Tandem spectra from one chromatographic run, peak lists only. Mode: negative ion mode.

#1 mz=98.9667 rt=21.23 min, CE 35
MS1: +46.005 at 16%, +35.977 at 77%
• [60.9926,100%]
• [79.7303,26%]
• [58.9498,22%]
• [79.1563,21%]
• [52.6422,20%]

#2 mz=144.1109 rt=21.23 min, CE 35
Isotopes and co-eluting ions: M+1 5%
• [144.1105,100%]
• [65.8251,69%]
• [138.3388,68%]
• [138.4776,67%]
• [108.0516,66%]
• [59.7084,66%]
• [65.8390,64%]
• [89.2122,64%]
• [84.1301,62%]

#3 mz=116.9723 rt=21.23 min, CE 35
• [59.0134,100%]
• [99.9255,43%]
• [69.5088,36%]
• [75.7920,34%]
• [50.6058,34%]
• [67.6366,32%]

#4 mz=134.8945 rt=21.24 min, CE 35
• [134.8941,100%]
• [99.9252,40%]
• [59.0134,29%]
• [98.0258,20%]
• [90.9354,20%]

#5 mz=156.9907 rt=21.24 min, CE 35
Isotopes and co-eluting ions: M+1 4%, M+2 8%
• [59.0135,100%]

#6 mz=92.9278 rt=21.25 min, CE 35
• [59.0135,100%]
• [65.0141,81%]
• [61.9727,73%]
• [81.9648,66%]
• [85.1221,59%]

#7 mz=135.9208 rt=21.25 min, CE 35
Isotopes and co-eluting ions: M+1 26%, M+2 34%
• [61.9881,100%]
• [128.3044,17%]
• [51.2169,16%]
• [64.4641,14%]
• [132.9286,14%]
• [121.9250,14%]
• [124.6544,13%]

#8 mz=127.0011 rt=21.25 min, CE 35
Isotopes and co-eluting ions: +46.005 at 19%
• [59.0135,100%]
• [88.9113,17%]
• [99.5996,16%]
• [96.4168,16%]
• [102.2100,15%]

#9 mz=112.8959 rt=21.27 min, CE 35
• [68.9952,100%]
• [63.1790,87%]
• [79.3290,77%]
• [53.9255,75%]
• [65.2244,74%]
• [50.3487,67%]

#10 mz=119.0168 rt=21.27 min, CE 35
• [59.0135,100%]

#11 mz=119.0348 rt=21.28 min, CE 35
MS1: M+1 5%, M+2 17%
• [59.0135,100%]

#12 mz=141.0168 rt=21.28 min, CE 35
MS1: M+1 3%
• [59.0135,100%]

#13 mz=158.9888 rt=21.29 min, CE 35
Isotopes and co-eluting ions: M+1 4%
• [59.0135,100%]
• [60.9926,5%]

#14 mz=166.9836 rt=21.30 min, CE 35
• [148.9725,100%]
• [138.9518,68%]
• [166.9835,66%]
• [128.0735,58%]

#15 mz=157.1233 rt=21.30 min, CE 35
• [59.0135,100%]

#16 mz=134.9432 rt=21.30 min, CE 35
• [59.0134,100%]
• [99.9253,71%]
• [129.0279,53%]

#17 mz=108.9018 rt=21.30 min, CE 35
• [68.1925,100%]
• [94.7505,92%]
• [84.2877,91%]
• [57.9932,88%]
• [53.5709,86%]
• [86.8320,82%]
• [101.0105,81%]
• [95.5921,75%]

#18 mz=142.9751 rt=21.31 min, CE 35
• [59.0135,100%]

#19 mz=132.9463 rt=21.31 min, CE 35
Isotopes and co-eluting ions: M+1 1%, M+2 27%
• [59.0135,100%]
• [87.8436,21%]
• [110.5769,21%]
• [83.7530,20%]
• [75.8431,20%]
• [74.0307,20%]
• [78.2361,19%]
• [70.6604,19%]
• [73.4621,18%]
• [103.6646,18%]

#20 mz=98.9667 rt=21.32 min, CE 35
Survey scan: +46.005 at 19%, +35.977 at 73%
• [60.9926,100%]
• [68.6343,23%]
• [86.1954,22%]
• [54.5387,21%]
• [60.3239,20%]

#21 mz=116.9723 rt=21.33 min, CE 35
• [59.0134,100%]
• [99.9251,41%]
• [56.0115,33%]

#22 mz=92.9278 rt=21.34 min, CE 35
• [65.0141,100%]
• [59.0134,94%]
• [65.9982,79%]
• [82.9917,63%]
• [61.8904,62%]
• [66.0195,60%]

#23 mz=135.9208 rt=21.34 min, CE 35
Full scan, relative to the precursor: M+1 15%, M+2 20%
• [61.9880,100%]
• [85.3287,11%]
• [110.4733,10%]
• [70.6084,10%]
• [123.6890,10%]
• [74.8330,10%]
• [81.2752,9%]

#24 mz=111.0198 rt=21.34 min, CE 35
• [111.0196,100%]
• [101.9084,77%]
• [92.8736,76%]
• [71.9999,76%]

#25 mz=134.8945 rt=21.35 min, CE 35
• [134.8941,100%]
• [59.0135,60%]
• [99.9253,42%]
• [107.0499,33%]
• [60.9927,29%]
• [66.0060,22%]

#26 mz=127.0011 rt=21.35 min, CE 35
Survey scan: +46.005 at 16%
• [59.0135,100%]
• [72.2237,18%]
• [94.0432,18%]
• [110.0252,18%]

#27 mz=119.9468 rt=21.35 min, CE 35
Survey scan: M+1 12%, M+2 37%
• [59.0135,100%]
• [60.0168,6%]

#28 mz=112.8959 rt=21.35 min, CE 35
• [68.9952,100%]
• [97.2840,91%]
• [55.7526,88%]
• [110.3600,82%]
• [87.6643,79%]
• [54.0685,79%]
• [93.1624,75%]
• [81.2139,75%]
• [55.2329,73%]
• [60.2966,71%]

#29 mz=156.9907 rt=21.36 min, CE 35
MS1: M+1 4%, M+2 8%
• [59.0135,100%]

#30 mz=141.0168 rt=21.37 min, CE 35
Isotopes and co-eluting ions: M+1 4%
• [59.0135,100%]

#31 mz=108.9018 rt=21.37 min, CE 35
• [63.1951,100%]
• [81.0091,98%]
• [58.5825,90%]
• [87.2295,89%]
• [70.4317,83%]
• [50.7421,82%]

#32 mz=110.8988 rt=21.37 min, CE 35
• [93.6180,100%]
• [58.4309,80%]
• [58.3276,79%]
• [50.3478,76%]
• [83.4080,71%]

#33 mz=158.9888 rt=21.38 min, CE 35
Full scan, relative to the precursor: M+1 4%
• [59.0135,100%]
• [61.0177,4%]

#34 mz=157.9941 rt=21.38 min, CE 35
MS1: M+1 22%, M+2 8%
• [59.0135,100%]
• [60.0168,29%]

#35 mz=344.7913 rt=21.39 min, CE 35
• [108.9014,100%]
• [284.2670,54%]
• [187.0055,47%]
• [174.2222,43%]
• [112.9449,42%]
• [105.9255,42%]

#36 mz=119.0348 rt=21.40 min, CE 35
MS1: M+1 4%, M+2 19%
• [59.0135,100%]

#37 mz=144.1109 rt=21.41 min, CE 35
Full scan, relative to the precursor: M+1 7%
• [144.1104,100%]
• [65.4787,36%]
• [128.7723,35%]
• [82.1589,34%]
• [68.9490,34%]
• [97.7332,34%]
• [71.3156,33%]
• [120.3339,32%]

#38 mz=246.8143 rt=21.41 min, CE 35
• [108.9015,100%]
• [175.0760,71%]
• [110.8984,60%]
• [176.0838,39%]
• [208.0759,23%]
• [62.9894,21%]
• [169.9182,20%]
• [104.1383,20%]

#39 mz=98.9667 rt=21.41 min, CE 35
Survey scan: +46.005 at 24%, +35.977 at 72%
• [60.9926,100%]
• [59.0134,30%]
• [76.5881,28%]
• [90.5861,26%]
• [56.5654,25%]
• [96.7589,25%]
• [73.3969,24%]
• [60.9187,24%]
• [58.1522,23%]

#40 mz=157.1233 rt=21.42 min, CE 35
• [59.0135,100%]

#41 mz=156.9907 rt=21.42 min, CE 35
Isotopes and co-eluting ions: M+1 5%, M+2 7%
• [59.0135,100%]

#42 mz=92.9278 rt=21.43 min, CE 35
• [59.0134,100%]
• [65.0140,100%]
• [65.4370,52%]
• [72.8827,49%]
• [55.6145,46%]

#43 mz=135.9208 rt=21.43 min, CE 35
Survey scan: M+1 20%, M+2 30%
• [61.9880,100%]
• [84.1047,15%]
• [90.6800,13%]
• [117.4575,13%]
• [51.5342,12%]
• [51.7453,12%]
• [103.8825,12%]

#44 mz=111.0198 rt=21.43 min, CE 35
• [83.6216,100%]
• [84.2225,87%]
• [111.0195,83%]
• [69.1751,80%]
• [53.1677,80%]
• [57.6922,80%]
• [64.3648,73%]
• [54.4755,73%]
• [83.6243,72%]
• [54.2093,71%]

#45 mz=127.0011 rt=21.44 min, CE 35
• [59.0135,100%]
• [55.4030,18%]
• [61.7921,14%]
• [67.0198,14%]
• [109.7028,12%]
• [52.2061,12%]
• [62.9148,12%]
• [52.7188,12%]
• [50.4103,11%]

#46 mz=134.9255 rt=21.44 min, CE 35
• [59.0134,100%]
• [90.9354,94%]
• [99.9256,84%]
• [107.0496,79%]
• [122.1180,70%]

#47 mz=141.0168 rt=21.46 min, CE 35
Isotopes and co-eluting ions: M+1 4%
• [59.0135,100%]

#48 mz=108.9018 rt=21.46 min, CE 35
• [74.8869,100%]
• [59.2552,98%]
• [50.3386,98%]
• [67.6518,98%]
• [107.1826,95%]
• [84.0829,95%]
• [60.3337,86%]

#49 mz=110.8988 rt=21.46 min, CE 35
• [98.3207,100%]
• [54.4873,97%]
• [90.7413,94%]
• [63.7675,90%]

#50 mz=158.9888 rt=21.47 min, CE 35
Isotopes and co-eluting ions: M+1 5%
• [59.0135,100%]
• [61.0176,4%]

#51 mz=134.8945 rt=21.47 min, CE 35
• [134.8941,100%]
• [99.9253,37%]
• [59.0135,34%]
• [97.9724,22%]
• [96.0513,22%]
• [63.0250,21%]

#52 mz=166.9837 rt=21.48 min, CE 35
• [148.9727,100%]
• [150.0237,61%]
• [149.9744,57%]
• [154.1493,55%]
• [125.9723,49%]
• [51.0725,47%]
• [150.0112,46%]
• [66.8967,39%]

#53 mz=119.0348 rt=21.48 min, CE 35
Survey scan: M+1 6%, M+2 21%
• [59.0135,100%]

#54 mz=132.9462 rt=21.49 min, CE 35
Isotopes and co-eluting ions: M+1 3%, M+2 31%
• [59.0135,100%]
• [99.9570,27%]
• [78.9939,22%]
• [77.0563,18%]

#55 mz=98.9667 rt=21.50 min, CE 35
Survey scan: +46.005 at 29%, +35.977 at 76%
• [60.9926,100%]
• [94.6263,27%]
• [62.2798,26%]
• [64.7235,25%]
• [85.3852,25%]
• [57.3420,25%]
• [74.6468,24%]
• [78.8489,24%]
• [70.7695,24%]
• [57.7450,23%]

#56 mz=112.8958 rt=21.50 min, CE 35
• [68.9952,100%]
• [53.2029,67%]
• [52.9718,62%]
• [60.8725,59%]
• [54.8762,56%]
• [55.3439,54%]
• [53.3885,47%]

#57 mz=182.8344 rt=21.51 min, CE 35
• [108.9014,100%]
• [69.0596,53%]
• [97.0968,51%]
• [153.0127,42%]

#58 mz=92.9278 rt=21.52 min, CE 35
• [65.0141,100%]
• [59.0134,91%]
• [79.9117,38%]
• [60.8313,36%]
• [57.2025,36%]
• [50.5566,34%]

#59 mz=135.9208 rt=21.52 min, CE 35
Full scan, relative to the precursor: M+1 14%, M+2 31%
• [61.9880,100%]
• [60.0451,16%]
• [92.1728,13%]
• [50.7895,12%]
• [120.8050,12%]
• [52.8592,11%]
• [122.0338,11%]

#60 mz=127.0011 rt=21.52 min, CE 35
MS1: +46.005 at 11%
• [59.0135,100%]
• [96.5576,13%]
• [74.9593,11%]
• [96.3251,11%]
• [83.5943,11%]
• [65.9082,11%]
• [81.4458,10%]

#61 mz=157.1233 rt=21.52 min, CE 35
• [59.0135,100%]

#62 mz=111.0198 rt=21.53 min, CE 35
• [68.7456,100%]
• [60.1022,100%]
• [61.6079,93%]
• [66.1034,91%]
• [104.5012,87%]
• [80.3342,85%]
• [59.5004,85%]
• [68.8189,80%]

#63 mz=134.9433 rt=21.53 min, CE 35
• [59.0135,100%]
• [99.9252,96%]
• [68.9674,63%]
• [107.0496,61%]
• [68.9985,50%]
• [83.9259,44%]

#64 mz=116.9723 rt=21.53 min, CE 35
• [59.0133,100%]
• [99.9254,54%]
• [109.0536,32%]

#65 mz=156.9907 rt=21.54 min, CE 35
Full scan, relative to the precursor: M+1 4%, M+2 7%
• [59.0135,100%]

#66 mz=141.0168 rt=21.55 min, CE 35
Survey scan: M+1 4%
• [59.0135,100%]

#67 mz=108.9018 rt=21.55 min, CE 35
• [97.9247,100%]
• [79.0584,95%]
• [51.2157,94%]
• [51.1696,89%]
• [53.2950,80%]

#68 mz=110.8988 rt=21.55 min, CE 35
• [103.3593,100%]
• [53.3769,96%]
• [53.3328,95%]
• [59.5137,92%]
• [95.2906,90%]
• [103.1832,90%]
• [102.7139,89%]
• [60.3158,86%]
• [91.2121,86%]
• [58.9405,81%]

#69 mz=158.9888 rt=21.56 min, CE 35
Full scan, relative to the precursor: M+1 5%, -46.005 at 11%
• [59.0135,100%]
• [61.0177,6%]
• [60.9926,4%]

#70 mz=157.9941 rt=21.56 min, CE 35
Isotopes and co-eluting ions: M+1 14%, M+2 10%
• [59.0135,100%]
• [60.0168,28%]

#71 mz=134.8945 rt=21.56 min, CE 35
• [134.8941,100%]
• [59.0134,46%]
• [107.0499,42%]
• [99.9255,39%]
• [96.1097,28%]
• [59.8900,25%]
• [87.0177,24%]
• [68.9558,23%]

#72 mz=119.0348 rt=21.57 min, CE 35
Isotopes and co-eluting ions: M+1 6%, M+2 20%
• [59.0135,100%]

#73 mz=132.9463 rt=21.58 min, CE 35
• [59.0134,100%]
• [73.8539,28%]
• [61.1215,24%]
• [94.0720,24%]
• [108.4898,23%]
• [73.1916,23%]
• [51.0387,21%]
• [57.1927,20%]

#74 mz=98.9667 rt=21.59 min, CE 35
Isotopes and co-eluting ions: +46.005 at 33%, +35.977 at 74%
• [60.9926,100%]
• [67.7220,41%]
• [91.6047,39%]
• [55.6363,37%]
• [87.5940,35%]
• [57.3160,33%]

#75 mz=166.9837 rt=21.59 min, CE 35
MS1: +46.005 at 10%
• [138.9520,100%]
• [148.9727,80%]
• [135.2893,60%]
• [140.2998,59%]
• [92.7070,56%]
• [50.1732,54%]
• [80.2569,53%]
• [134.1534,52%]
• [93.7526,49%]

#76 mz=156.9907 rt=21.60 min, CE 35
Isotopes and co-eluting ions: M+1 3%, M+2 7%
• [59.0135,100%]

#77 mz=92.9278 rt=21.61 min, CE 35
• [65.0141,100%]
• [59.0133,61%]
• [61.8554,44%]
• [90.1356,37%]
• [65.7795,37%]

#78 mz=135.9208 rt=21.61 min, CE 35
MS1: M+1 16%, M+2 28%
• [61.9880,100%]
• [120.0609,19%]
• [130.0458,17%]
• [94.9215,17%]

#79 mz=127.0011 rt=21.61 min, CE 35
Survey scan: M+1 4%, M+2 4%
• [59.0135,100%]
• [100.2409,13%]
• [65.6593,13%]
• [75.1150,13%]
• [57.6502,13%]
• [60.0380,13%]
• [92.3278,12%]
• [50.7280,12%]
• [116.3089,12%]
• [56.0828,11%]

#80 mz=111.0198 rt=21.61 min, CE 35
• [54.1312,100%]
• [107.3329,92%]
• [98.9005,86%]
• [59.2667,79%]
• [63.5796,79%]
• [78.8205,78%]
• [65.6206,76%]
• [85.2593,73%]

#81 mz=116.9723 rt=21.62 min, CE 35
• [59.0134,100%]
• [99.9252,74%]
• [64.9926,35%]
• [68.0050,34%]
• [99.9361,33%]

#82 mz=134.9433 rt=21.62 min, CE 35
• [99.9253,100%]
• [107.0496,62%]
• [59.0134,61%]
• [74.0927,46%]

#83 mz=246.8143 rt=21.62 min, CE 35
• [108.9013,100%]
• [175.0757,66%]
• [176.0835,47%]
• [110.8985,40%]
• [147.0808,30%]
• [150.0800,28%]
• [132.1427,26%]
• [182.9302,25%]
• [153.8392,25%]
• [203.0319,25%]

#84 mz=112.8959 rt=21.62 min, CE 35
• [68.9953,100%]
• [101.8996,94%]
• [68.9094,85%]
• [95.1162,84%]
• [59.0171,80%]

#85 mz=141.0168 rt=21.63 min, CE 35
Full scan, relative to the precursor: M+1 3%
• [59.0135,100%]

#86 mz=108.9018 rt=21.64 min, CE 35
• [102.8500,100%]
• [69.1748,95%]
• [64.4721,78%]
• [56.4655,77%]
• [58.2940,76%]
• [63.9554,73%]
• [62.3772,70%]
• [65.3362,69%]
• [64.4699,68%]

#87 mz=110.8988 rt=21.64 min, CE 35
• [59.9867,100%]
• [65.3329,92%]
• [75.1181,88%]
• [87.2294,88%]
• [90.3343,86%]
• [79.2691,83%]
• [75.3426,82%]

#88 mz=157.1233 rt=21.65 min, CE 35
• [59.0135,100%]

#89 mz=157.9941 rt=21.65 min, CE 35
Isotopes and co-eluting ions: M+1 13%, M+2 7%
• [59.0135,100%]
• [60.0169,30%]

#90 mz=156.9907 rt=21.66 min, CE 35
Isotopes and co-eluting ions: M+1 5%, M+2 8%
• [59.0135,100%]

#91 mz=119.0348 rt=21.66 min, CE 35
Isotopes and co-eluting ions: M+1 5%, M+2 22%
• [59.0135,100%]

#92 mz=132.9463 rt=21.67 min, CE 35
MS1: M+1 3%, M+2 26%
• [59.0135,100%]
• [92.0900,20%]
• [128.9024,19%]
• [69.0739,18%]
• [110.9628,18%]
• [127.8991,17%]

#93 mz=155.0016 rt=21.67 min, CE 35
• [59.0135,100%]

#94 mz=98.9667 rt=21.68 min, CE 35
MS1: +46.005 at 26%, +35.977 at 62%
• [60.9926,100%]

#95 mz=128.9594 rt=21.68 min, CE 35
• [61.2882,100%]
• [93.1950,98%]
• [112.1381,96%]
• [93.1990,91%]
• [62.9788,91%]
• [98.0137,84%]
• [67.2913,80%]

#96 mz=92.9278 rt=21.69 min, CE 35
• [65.0140,100%]
• [50.6795,50%]
• [90.3128,49%]
• [54.0452,44%]

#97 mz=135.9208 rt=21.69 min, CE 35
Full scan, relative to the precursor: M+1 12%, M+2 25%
• [61.9879,100%]
• [57.1320,15%]
• [79.1766,15%]
• [128.2712,13%]
• [69.2988,13%]
• [52.5713,13%]
• [69.7084,13%]
• [65.2617,12%]

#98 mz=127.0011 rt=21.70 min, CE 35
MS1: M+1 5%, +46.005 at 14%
• [59.0135,100%]
• [71.0988,14%]
• [117.8715,14%]
• [51.9994,12%]

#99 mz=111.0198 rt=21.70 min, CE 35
• [109.4738,100%]
• [56.3956,99%]
• [60.2446,91%]
• [53.3887,88%]
• [65.0728,87%]
• [51.2565,87%]
• [104.1044,86%]
• [75.7708,83%]
• [54.2414,81%]
• [62.7672,79%]

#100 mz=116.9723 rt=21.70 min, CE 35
• [59.0134,100%]
• [99.9253,58%]
• [77.9862,30%]

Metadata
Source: Vibrio cholerae
Instrument: Thermo Fusion Orbitrap
Strain: N16961 background
Method: hilic neg
Material: bacterial cells
Run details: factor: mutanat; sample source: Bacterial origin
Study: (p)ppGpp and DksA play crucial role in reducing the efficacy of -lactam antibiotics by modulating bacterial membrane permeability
